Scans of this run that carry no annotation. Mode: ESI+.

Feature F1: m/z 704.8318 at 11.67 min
-----
* 117.0904|228
* 365.1374|999
* 409.2686|129
* 438.2868|314
* 467.3161|146
* 467.8128|128
* 496.3336|213
* 496.8343|139
* 554.3698|118
* 679.4683|178
-----

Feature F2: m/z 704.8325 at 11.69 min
-----
* 117.0922|236
* 365.1375|999
* 380.2465|401
* 389.2551|232
* 409.2722|289
* 447.2979|361
* 467.3130|301
* 496.3360|301
* 563.3792|357
* 679.4718|220
-----

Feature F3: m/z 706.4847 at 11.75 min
-----
* 365.1375|109
* 389.2531|41
* 409.2686|49
* 438.2943|53
* 447.2950|36
* 467.3080|38
* 496.3316|47
* 505.3316|35
* 679.4622|42
* 706.4854|999
-----

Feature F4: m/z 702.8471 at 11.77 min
-----
* 365.1392|856
* 389.2504|635
* 409.2733|999
* 438.2876|859
* 438.7924|681
* 447.2933|682
* 467.3091|988
* 505.3373|856
* 621.4219|598
* 679.4586|659
-----

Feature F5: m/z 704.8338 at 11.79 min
-----
* 365.1369|999
* 409.2676|352
* 438.2906|502
* 447.2974|428
* 467.3076|433
* 467.8159|291
* 496.3322|332
* 496.8345|305
* 505.3346|408
* 621.4191|408
-----

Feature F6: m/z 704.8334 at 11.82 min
-----
* 365.1375|941
* 409.2698|732
* 438.2903|472
* 447.2936|579
* 467.3109|999
* 496.3333|502
* 505.3362|519
* 525.3503|444
* 621.4227|494
* 679.4636|570
-----

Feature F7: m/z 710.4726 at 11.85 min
-----
* 365.1364|138
* 366.1407|37
* 706.1483|32
* 706.4858|175
* 706.8187|999
* 707.1511|687
* 707.4859|302
* 707.8235|91
* 708.1655|30
* 708.4932|21
-----

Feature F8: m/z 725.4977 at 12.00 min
-----
* 117.0905|96
* 351.2288|76
* 409.2700|116
* 438.2894|59
* 467.3072|90
* 496.3315|61
* 679.4600|61
* 725.4953|999
-----

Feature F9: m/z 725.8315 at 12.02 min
-----
* 175.1291|60
* 409.2658|50
* 467.3079|39
* 679.4550|37
* 680.4758|37
* 725.8321|999
-----

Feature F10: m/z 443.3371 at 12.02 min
-----
* 399.2398|45
* 443.3354|999
-----

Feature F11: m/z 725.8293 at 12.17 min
-----
* 158.9617|30
* 226.9533|104
* 252.8728|48
* 317.9084|30
* 320.8651|157
* 388.8506|34
* 456.8412|33
* 706.4973|38
* 725.8334|999
-----

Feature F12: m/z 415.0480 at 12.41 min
-----
* 105.0333|222
* 149.0596|999
* 150.0615|78
* 150.9853|85
* 195.0112|73
* 212.9864|121
* 230.9958|66
* 238.9986|184
* 265.0156|86
* 283.0269|235
-----

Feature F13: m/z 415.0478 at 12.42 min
-----
* 105.0327|367
* 149.0593|999
* 150.0632|70
* 150.9843|111
* 195.0112|80
* 212.9871|139
* 220.9915|51
* 230.9957|57
* 239.0002|182
* 283.0258|284
-----

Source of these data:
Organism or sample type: Homo sapiens
Instrument: maXis
Preparation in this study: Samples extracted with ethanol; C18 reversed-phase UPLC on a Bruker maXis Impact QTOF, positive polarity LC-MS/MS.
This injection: clinical group: healthy late preterm infant; method: C18 RP-UPLC maXis Impact positive mode; material: skin swab
Accession: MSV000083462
